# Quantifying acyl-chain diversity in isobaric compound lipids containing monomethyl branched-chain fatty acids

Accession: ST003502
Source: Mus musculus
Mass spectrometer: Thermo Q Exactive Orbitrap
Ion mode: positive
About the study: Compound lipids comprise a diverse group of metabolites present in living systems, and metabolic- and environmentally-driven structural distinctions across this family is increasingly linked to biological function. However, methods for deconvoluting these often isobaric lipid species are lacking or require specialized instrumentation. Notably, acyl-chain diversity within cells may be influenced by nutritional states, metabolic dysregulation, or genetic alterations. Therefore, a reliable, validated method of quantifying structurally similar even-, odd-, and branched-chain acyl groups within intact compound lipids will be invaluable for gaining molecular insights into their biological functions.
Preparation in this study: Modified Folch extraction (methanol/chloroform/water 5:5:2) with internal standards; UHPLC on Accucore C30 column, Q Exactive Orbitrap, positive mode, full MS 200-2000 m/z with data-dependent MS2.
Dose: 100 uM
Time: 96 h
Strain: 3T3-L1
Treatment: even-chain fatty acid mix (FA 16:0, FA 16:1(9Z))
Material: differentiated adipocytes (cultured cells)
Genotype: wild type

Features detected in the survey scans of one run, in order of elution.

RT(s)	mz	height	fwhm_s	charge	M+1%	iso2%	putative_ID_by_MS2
1524	603.5337	6.4e6	7	1	50	-	C39H71O4+
1526	853.7235	2.8e7	8	1	64	18
1527	918.8468	4.2e7	7	1	63	22
1527	575.5024	3.0e7	9	1	40	-
1527	932.8621	2.0e7	8	1	66	24
1527	904.8307	2.0e7	8	1	71	-
1527	890.8156	1.2e7	8	1	67	-	C56H108NO6+
1528	848.7693	2.3e9	7	1	59	19	TG 50:2, C53H98O6 [M+NH4]+
1529	577.5182	2.7e7	9	1	38	10	C37H69O4+
1529	880.7753	4.8e6	5	1	67	-
1531	822.7539	2.5e9	9	1	57	17	TG 48:1, C51H96O6 [M+NH4]+
1531	549.4869	8.0e7	10	1	39	-	C35H65O4+
1531	892.8311	4.0e7	12	1	65	19
1532	906.8466	1.9e7	15	1	77	25
1532	1627.4722	6.5e6	8	1	126	67
1533	822.6498	5.6e6	8	1	56	-
1534	551.5029	3.5e7	10	1	45	11
1534	827.7079	2.7e7	12	1	58	-	C51H96O6 [M+Na]+
1534	823.8374	1.0e7	9	-	-	-
1534	822.8196	8.3e6	10	1	58	-
1535	796.7380	5.2e8	8	1	55	16	TG 46:0, C49H94O6 [M+NH4]+
1535	878.8156	2.1e7	13	1	62	-
1535	523.4712	1.9e7	8	1	38	7	C33H63O4+
1535	853.8023	5.4e6	9	-	-	-
1536	866.8151	1.4e7	9	1	57	19
1536	860.7688	7.9e6	9	1	70	-
1537	801.6935	6.2e6	9	1	48	11	C49H94NaO6+
1537	804.7430	4.7e6	9	1	46	-	C51H98NO5+
1540	820.7385	1.8e7	6	1	54	-
1540	834.7527	1.0e7	9	1	57	-	TG 49:2, C52H96O6 [M+NH4]+
1540	808.7380	9.0e6	9	1	57	-
1540	846.7533	6.3e6	6	1	72	-
1540	879.7409	5.8e6	9	-	-	-
1540	818.7228	5.5e6	4	1	47	-
1540	794.7223	5.3e6	5	1	55	-
1541	900.7984	2.1e7	27	1	67	-
1544	912.7996	6.8e6	8	1	71	-	TG 55:5, C58H102O6 [M+NH4]+
1545	888.7998	1.8e8	7	1	63	24	TG 53:3, C56H102O6 [M+NH4]+
1545	810.7536	3.9e7	8	1	58	17
1545	886.7845	1.0e7	7	1	68	-	C56H104NO6+
1545	882.7898	9.3e6	6	1	62	18	C57H104NO5+
1545	893.7554	9.1e6	7	1	57	17
1545	958.8783	5.9e6	8	1	61	20
1545	916.8307	5.5e6	7	1	54	-
1547	918.8467	1.7e7	9	1	64	-
1547	589.5180	5.4e6	9	1	46	-	C38H69O4+
1548	862.7847	7.7e8	9	1	60	20	TG 51:2, C54H100O6 [M+NH4]+
1548	932.8625	3.0e7	7	1	59	21
1548	867.7390	2.6e7	9	1	59	17	C54H100NaO6+
1548	946.8780	1.5e7	8	1	64	21
1550	926.8154	8.3e6	9	1	58	25	C59H108NO6+
1550	862.8719	4.7e6	9	1	59	-
1552	906.8468	4.0e7	9	1	67	23
1552	563.5025	3.2e7	9	1	40	-	C36H67O4+
1552	892.8309	2.3e7	9	1	54	-
1552	920.8623	2.1e7	9	1	59	20
1552	577.5181	1.2e7	9	1	41	12	C37H69O4+
1552	836.7694	1.4e9	9	1	58	18	TG 49:1, C52H98O6 [M+NH4]+
1552	841.7236	3.4e7	9	1	61	16	C52H98O6 [M+Na]+
1552	1660.4610	6.3e6	6	1	105	65
1553	549.4870	7.2e6	9	1	38	-	C35H65O4+
1556	551.5027	1.5e7	9	1	42	9	C35H67O4+
1556	806.7592	1.3e7	9	1	63	16	C51H96O5 [M+NH4]+
1556	535.5077	1.2e7	9	1	34	5
1556	565.5188	5.0e6	9	1	42	11
1557	810.7539	6.9e8	9	1	55	17
1557	537.4869	2.6e7	8	1	39	7	C34H65O4+
1557	880.8309	2.3e7	9	1	66	22
1557	866.8140	1.4e7	9	1	60	20
1558	894.8457	1.2e7	9	1	57	20
1558	815.7085	1.2e7	9	1	64	19
1560	780.7427	6.7e6	9	1	55	16	C49H94O5 [M+NH4]+
1563	914.8153	5.1e6	8	1	61	-	C58H108NO6+
1564	926.8157	1.0e7	9	1	66	-	C59H104O6 [M+NH4]+
1564	478.3883	8.3e6	15	1	32	7
1564	464.3727	4.6e6	15	-	-	-
1565	902.8158	2.3e8	8	1	64	22	TG 54:3, C57H104O6 [M+NH4]+
1565	907.7710	1.3e7	7	1	63	22
1565	972.8944	6.6e6	7	1	69	24
1565	930.8462	6.1e6	8	1	62	-	C59H112NO6+
1567	900.8003	1.4e7	7	1	64	-
1569	881.7549	3.0e7	9	1	58	18
1569	603.5338	1.1e7	9	1	43	-	C39H71O4+
1570	876.8006	9.8e8	9	1	61	21	TG 52:2, C55H102O6 [M+NH4]+
1570	946.8783	3.1e7	7	1	72	24
1570	932.8626	1.7e7	7	1	65	-	C59H114NO6+
1570	960.8938	1.7e7	7	1	70	27
1570	905.8296	1.6e7	9	-	-	-
1570	918.8470	1.0e7	7	1	57	-
1575	850.7851	1.9e9	8	1	59	18
1575	577.5181	6.3e7	9	1	39	7	C37H69O4+
1575	920.8626	4.4e7	9	1	69	25
1575	855.7392	3.0e7	8	1	58	19
1575	906.8466	2.6e7	8	1	57	-
1575	934.8776	2.1e7	9	1	65	23
1575	892.8309	1.3e7	9	1	66	-
1575	1683.5374	5.6e6	6	1	92	66
1576	1688.4899	4.7e6	7	1	136	75
1576	820.7752	4.9e6	9	1	61	-
1577	882.7921	5.4e6	8	1	67	42
1579	551.5027	7.4e7	9	1	38	8	C35H67O4+
1580	824.7698	1.3e9	9	1	57	17
1580	894.8471	3.4e7	9	1	61	20
1580	908.8620	1.8e7	10	1	60	-
1581	829.7241	2.2e7	9	1	55	16
1581	880.8306	1.9e7	10	1	64	22
1582	1636.4608	5.7e6	8	1	138	66
1583	794.7585	8.7e6	9	1	58	15	C50H96O5 [M+NH4]+
1583	867.8178	7.9e6	12	1	30	8
1584	523.5080	5.2e6	10	1	42	7	C34H67O3+
1586	806.7591	1.1e7	8	1	57	13	C51H100NO5+
1586	549.4872	9.0e6	9	1	39	-	C35H66O5 [M+H-H2O]+
1587	916.8314	1.6e7	9	-	-	-	TG 55:3, C58H106O6 [M+NH4]+
1589	910.8217	5.5e6	8	1	70	24	C59H108NO5+
1590	838.7850	5.5e7	9	1	59	18	TG 49:0, C52H100O6 [M+NH4]+
1590	917.8347	1.1e7	10	1	65	-
1593	890.8163	1.7e8	8	1	64	22	TG 53:2, C56H104O6 [M+NH4]+
1593	895.7711	9.7e6	8	1	62	22
1593	822.7537	8.5e6	8	1	55	-
1593	848.7693	6.2e6	7	1	59	-
1593	860.8062	5.5e6	8	1	62	-
1593	820.7382	5.1e6	9	-	-	-
1593	960.8943	4.5e6	9	1	64	22
1593	884.8061	1.1e7	7	1	61	20
1595	893.8300	1.1e7	12	-	-	-
1597	869.7550	1.8e7	9	1	57	18	C54H102O6 [M+Na]+
1597	920.8623	9.0e6	8	1	58	-
1597	906.8465	6.8e6	9	1	57	-
1597	561.5234	6.1e6	9	1	42	-
1597	591.5340	6.0e6	10	1	41	11	C38H71O4+
1597	577.5185	5.4e6	8	1	37	-	C37H69O4+
1598	864.8009	4.7e8	8	1	60	19	TG 51:1, C54H102O6 [M+NH4]+
1598	934.8785	1.4e7	7	1	65	21
1598	948.8940	9.1e6	8	1	60	25
1599	834.7906	2.8e7	9	1	61	15	C53H100O5 [M+NH4]+
1599	928.8315	4.8e6	9	1	62	-	C59H106O6 [M+NH4]+
1600	563.5390	9.8e6	10	1	39	7
1602	894.8460	8.1e6	8	1	61	18
1602	922.8781	6.7e6	9	1	63	20
1603	838.7852	3.5e8	7	1	58	18	TG 49:0, C52H100O6 [M+NH4]+
1603	908.8624	1.1e7	8	1	63	21
1603	565.5183	1.0e7	9	1	41	9	C36H69O4+
1603	551.5029	6.0e6	8	1	39	7	C35H67O4+
1604	843.7397	1.0e7	9	1	61	22
1604	902.8158	7.4e6	8	1	63	-	C57H108NO6+
1606	808.7744	4.0e7	8	1	55	16	C51H98O5 [M+NH4]+
1606	535.5079	2.6e7	10	1	37	-
1606	822.7531	9.9e6	4	1	52	-	TG 48:1, C51H96O6 [M+NH4]+
1606	824.7688	8.3e6	4	-	-	-
1606	848.7677	6.9e6	4	1	58	-
1606	820.7374	6.2e6	4	-	-	-
1606	851.7874	5.9e6	4	-	-	-
1606	791.7479	5.6e6	9	1	53	17
1606	549.4872	5.3e6	9	1	40	-	C35H65O4+
1606	537.5235	2.1e7	10	1	43	8
1606	813.7299	4.8e6	8	1	55	19
1609	509.4923	9.2e6	9	1	35	7	C33H65O3+
1610	931.8506	1.2e7	11	-	-	-
1610	782.7589	8.5e6	8	1	59	17	C49H96O5 [M+NH4]+
1613	930.8474	1.9e7	11	-	-	-
1613	852.8002	1.6e7	9	1	57	17
1614	932.8579	7.3e6	10	1	48	-
1615	909.7866	1.1e7	8	1	59	19
1616	904.8320	1.4e8	9	1	64	23	TG 54:2, C57H106O6 [M+NH4]+
1620	907.8455	8.2e6	13	-	-	-
1621	878.8165	3.8e8	8	1	60	20	TG 52:1, C55H104O6 [M+NH4]+
1621	883.7708	1.5e7	9	1	63	20	C55H104O6 [M+Na]+
1621	948.8939	9.0e6	8	1	73	22
1621	934.8782	7.4e6	9	1	63	-
1621	920.8624	5.7e6	9	1	70	-
1621	848.8065	5.5e6	9	1	65	-	C54H106NO5+
1621	605.5496	5.0e6	10	1	39	9
1622	962.9094	6.4e6	9	1	64	25
1627	852.8010	2.9e8	9	1	60	19
1627	579.5341	9.6e6	9	1	42	8	C37H71O4+
1627	936.8938	6.1e6	9	1	68	22	C59H118NO6+
1628	822.7902	1.4e7	10	1	58	16
1628	857.7555	1.2e7	10	1	58	19
1628	922.8786	8.8e6	9	1	62	22
1628	908.8620	6.3e6	10	1	62	21	C57H114NO6+
1628	549.5235	6.3e6	12	1	40	-
1629	894.8455	5.9e6	10	1	60	19	C56H112NO6+
1631	577.5184	6.2e6	17	1	41	-	C37H69O4+
1632	834.7904	9.8e6	8	1	58	15	C53H104NO5+
1634	523.5080	1.6e7	8	1	37	7	C34H67O3+
1634	796.7745	1.2e7	7	1	57	15	C50H98O5 [M+NH4]+
1634	537.5234	7.5e6	9	1	37	8
1636	551.5031	6.4e6	16	1	39	8	C35H67O4+
1637	808.7745	5.6e6	7	1	57	17
1638	918.8476	1.3e7	10	1	66	25	C58H112NO6+
1638	866.8160	7.0e6	14	1	60	20
1639	850.7846	5.9e6	16	1	56	-
1646	892.8324	4.5e7	9	1	62	21	C56H110NO6+
1646	862.8221	1.5e7	10	1	60	-
1650	563.5395	2.1e7	11	1	41	-
1651	848.7695	6.3e6	4	1	56	-	TG 50:2, C53H98O6 [M+NH4]+
1651	823.7577	4.4e6	5	-	-	-
1652	836.8062	3.2e7	9	1	58	16	C53H102O5 [M+NH4]+
1653	866.8165	4.3e7	8	1	61	20
1653	841.7613	6.2e6	9	1	58	19	C53H102NaO5+
